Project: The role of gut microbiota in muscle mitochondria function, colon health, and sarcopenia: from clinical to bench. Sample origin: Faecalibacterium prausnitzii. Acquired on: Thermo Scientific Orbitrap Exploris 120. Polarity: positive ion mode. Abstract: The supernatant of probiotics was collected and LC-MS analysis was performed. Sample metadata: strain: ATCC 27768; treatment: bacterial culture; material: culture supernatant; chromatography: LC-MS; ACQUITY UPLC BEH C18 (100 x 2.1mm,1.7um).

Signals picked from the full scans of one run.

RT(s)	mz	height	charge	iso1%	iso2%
252	502.2	4.3e5	-	-	-
252	643.3	4.2e5	-	-	-
252	263.7	4.1e5	-	-	-
252	869.4	4.0e5	1	51	-
252	564.2	3.6e5	-	-	-
252	526.3	2.9e5	-	-	-
252	489.8	2.9e5	-	-	-
252	631.3	1.5e6	-	-	-
252	895.4	9.6e5	1	37	-
252	200.1	9.2e5	1	16	-
252	874.4	8.0e5	1	37	-
252	695.2	7.6e5	-	-	-
252	73.0	7.4e5	-	-	-
252	503.3	7.1e5	-	-	-
252	449.2	6.3e5	-	-	-
252	849.9	4.5e5	-	-	-
252	1010.4	4.1e5	-	-	-
252	591.3	3.8e5	1	47	-
252	677.2	3.5e5	-	-	-
252	1072.5	2.7e5	-	-	-
252	485.3	2.7e5	-	-	-
252	538.2	2.4e5	1	39	-
252	762.4	2.3e5	-	-	-
253	289.2	2.1e6	1	26	-
253	327.7	1.2e6	-	-	-
253	433.2	7.0e5	-	-	-
253	288.2	5.5e5	-	-	-
253	395.2	5.0e5	-	-	-
253	402.2	4.6e5	-	-	-
253	367.2	3.5e5	-	-	-
253	448.2	3.3e5	-	-	-
253	397.2	3.0e5	-	-	-
253	326.2	2.6e5	-	-	-
254	546.2	3.4e6	1	25	-
254	364.1	2.7e6	-	-	-
254	361.2	1.1e6	-	-	-
254	610.3	9.3e5	-	-	-
254	152.1	6.7e5	-	-	-
254	554.3	4.7e5	-	-	-
254	573.2	4.5e5	-	-	-
